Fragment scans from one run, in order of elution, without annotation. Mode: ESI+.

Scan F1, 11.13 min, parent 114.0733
(71.0292 11);
(72.0808 12);
(72.9371 83);
(73.0468 24);
(80.0342 5);
(90.9476 51);
(91.0573 100);
(108.9583 14)

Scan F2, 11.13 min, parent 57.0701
(53.0025 100)

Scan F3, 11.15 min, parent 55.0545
(51.0232 2);
(53.0025 20);
(53.0389 41);
(55.0545 100)

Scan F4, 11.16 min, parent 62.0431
(59.5212 9);
(62.0432 100)

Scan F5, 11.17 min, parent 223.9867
(70.1023 2);
(99.0906 2);
(145.0103 16);
(156.9976 3);
(180.0208 10);
(181.9760 42);
(199.0427 3);
(201.0606 3);
(223.9866 100)

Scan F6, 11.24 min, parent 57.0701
(53.0026 100)

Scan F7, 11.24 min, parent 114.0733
(69.0699 5);
(71.0291 11);
(72.0808 14);
(72.9371 100);
(73.0468 24);
(80.0344 6);
(86.0713 5);
(90.9476 63);
(91.0573 99);
(108.9583 15)

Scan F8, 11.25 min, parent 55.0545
(51.0233 1);
(53.0026 20);
(53.0389 37);
(55.0545 100)

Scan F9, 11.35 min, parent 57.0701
(53.0026 100)

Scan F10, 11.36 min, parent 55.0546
(51.0234 2);
(53.0025 18);
(53.0138 3);
(53.0389 41);
(55.0545 100)

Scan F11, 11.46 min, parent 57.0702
(53.0026 100)

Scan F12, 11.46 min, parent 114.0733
(69.0701 4);
(71.0291 9);
(72.0808 14);
(72.9371 96);
(73.0468 23);
(80.0344 8);
(86.0712 4);
(90.9477 61);
(91.0573 100);
(108.9583 16)

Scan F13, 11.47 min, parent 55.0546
(51.0233 2);
(53.0026 16);
(53.0389 41);
(55.0546 100)

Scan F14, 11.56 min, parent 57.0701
(53.0026 100)

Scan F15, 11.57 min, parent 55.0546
(53.0025 19);
(53.0389 39);
(55.0545 100)

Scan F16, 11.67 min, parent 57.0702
(53.0025 100)

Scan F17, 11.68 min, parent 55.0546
(51.0232 2);
(53.0026 17);
(53.0390 39);
(55.0546 100)

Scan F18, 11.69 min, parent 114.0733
(68.0496 4);
(69.0699 4);
(71.0291 16);
(72.0808 15);
(72.9371 92);
(73.0468 22);
(80.0343 8);
(90.9477 62);
(91.0573 100);
(108.9584 14)

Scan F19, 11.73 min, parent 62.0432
(50.4329 3);
(51.3143 3);
(51.6185 4);
(52.4967 4);
(55.2075 4);
(59.5215 12);
(62.0432 100)

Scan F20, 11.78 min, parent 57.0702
(53.0026 100)

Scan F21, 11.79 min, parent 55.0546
(51.0232 2);
(53.0026 20);
(53.0390 35);
(55.0546 100)

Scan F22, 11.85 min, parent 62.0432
(55.0040 4);
(56.3684 4);
(56.6572 4);
(62.0432 100)

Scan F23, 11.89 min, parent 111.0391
(55.0545 5);
(56.9651 4);
(69.0699 5);
(70.0652 8);
(86.0182 4);
(88.0042 59);
(97.0096 100);
(106.0147 17);
(109.0278 5)

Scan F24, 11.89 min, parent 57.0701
(53.0026 100)

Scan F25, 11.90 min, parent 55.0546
(51.0234 2);
(53.0026 18);
(53.0389 40);
(55.0546 100)

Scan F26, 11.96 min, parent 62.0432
(51.8221 4);
(59.5213 5);
(62.0432 100)

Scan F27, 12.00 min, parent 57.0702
(53.0026 100)

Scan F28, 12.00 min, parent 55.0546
(51.0231 2);
(53.0026 20);
(53.0389 38);
(55.0546 100)

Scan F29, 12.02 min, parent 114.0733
(71.0291 19);
(72.0808 16);
(72.9371 80);
(73.0468 24);
(80.0344 9);
(86.0711 5);
(90.9476 44);
(91.0573 100);
(108.9582 13)

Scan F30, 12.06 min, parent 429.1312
(142.9386 100);
(184.0732 5);
(393.2255 8);
(429.1317 78)

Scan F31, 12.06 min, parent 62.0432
(52.6185 4);
(59.5213 9);
(62.0432 100)

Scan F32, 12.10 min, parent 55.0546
(53.0026 16);
(53.0390 42);
(55.0546 100)

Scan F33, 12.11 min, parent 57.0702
(53.0026 100)

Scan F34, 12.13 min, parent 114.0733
(68.0496 4);
(71.0291 13);
(72.0809 11);
(72.9372 72);
(73.0468 22);
(80.0344 8);
(86.0712 4);
(90.9477 48);
(91.0573 100);
(108.9582 14)

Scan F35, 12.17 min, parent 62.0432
(55.6331 4);
(59.5002 4);
(62.0432 100)

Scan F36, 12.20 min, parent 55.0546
(51.0233 2);
(53.0026 20);
(53.0390 36);
(55.0546 100)

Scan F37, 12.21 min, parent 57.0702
(53.0027 100)

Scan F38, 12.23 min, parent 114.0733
(71.0291 20);
(72.0808 17);
(72.9371 73);
(73.0468 20);
(80.0343 9);
(90.9476 47);
(91.0011 6);
(91.0574 100);
(108.9581 12)

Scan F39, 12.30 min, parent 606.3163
(104.1069 27);
(184.0733 100);
(429.2229 4);
(563.1778 43);
(570.3395 6);
(606.3156 15)

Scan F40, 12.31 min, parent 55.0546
(51.0233 2);
(53.0026 18);
(53.0389 36);
(55.0545 100)

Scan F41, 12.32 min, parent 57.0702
(53.0026 100)

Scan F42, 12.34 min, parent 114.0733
(71.0292 19);
(72.0808 13);
(72.9372 72);
(73.0468 24);
(80.0344 8);
(86.0713 5);
(90.9476 47);
(91.0574 100);
(108.9583 12)

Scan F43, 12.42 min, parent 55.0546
(51.0233 2);
(53.0025 21);
(53.0389 42);
(55.0546 100)

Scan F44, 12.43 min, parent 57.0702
(53.0026 100)

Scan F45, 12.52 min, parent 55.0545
(51.0233 2);
(53.0026 18);
(53.0389 40);
(55.0545 100)

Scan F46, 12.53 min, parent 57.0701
(53.0025 100)

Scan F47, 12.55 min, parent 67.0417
(53.0026 44);
(58.7185 41);
(59.0499 38);
(61.1618 39);
(65.0389 100)

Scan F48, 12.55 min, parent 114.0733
(68.0497 5);
(69.0700 4);
(71.0292 26);
(72.0808 15);
(72.9372 69);
(73.0468 26);
(80.0344 12);
(90.9477 45);
(91.0573 100);
(108.9584 13)

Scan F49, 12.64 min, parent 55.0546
(53.0026 19);
(53.0390 41);
(55.0546 100)

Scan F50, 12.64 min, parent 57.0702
(53.0026 100)

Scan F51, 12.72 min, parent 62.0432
(50.9293 4);
(59.5214 7);
(62.0432 100)

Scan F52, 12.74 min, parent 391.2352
(57.0701 4);
(71.0855 8);
(149.0233 28);
(276.2314 8);
(312.2086 100);
(312.2455 4);
(330.2178 11)

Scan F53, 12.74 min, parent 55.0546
(53.0026 21);
(53.0389 44);
(55.0546 100)

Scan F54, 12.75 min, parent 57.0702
(53.0025 100)

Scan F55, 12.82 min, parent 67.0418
(53.0024 40);
(53.8830 36);
(54.5440 37);
(65.0387 100)

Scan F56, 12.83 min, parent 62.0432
(58.7746 4);
(62.0433 100)

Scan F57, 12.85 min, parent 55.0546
(51.0233 2);
(53.0026 18);
(53.0389 40);
(55.0546 100)

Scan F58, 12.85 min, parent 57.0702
(53.0026 100)

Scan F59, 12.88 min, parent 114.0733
(71.0292 20);
(72.0808 15);
(72.9371 75);
(73.0468 22);
(80.0344 12);
(86.0713 5);
(90.9477 45);
(91.0573 100);
(108.9582 13)

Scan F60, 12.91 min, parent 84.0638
(56.0497 100);
(73.2697 14);
(74.5425 13)

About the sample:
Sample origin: Homo sapiens
Preparation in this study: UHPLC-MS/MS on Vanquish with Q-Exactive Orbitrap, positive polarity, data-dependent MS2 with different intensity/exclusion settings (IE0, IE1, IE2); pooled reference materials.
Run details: material: serum; method: LC-MS/MS positive, data-dependent MS2 setting IE1
Study: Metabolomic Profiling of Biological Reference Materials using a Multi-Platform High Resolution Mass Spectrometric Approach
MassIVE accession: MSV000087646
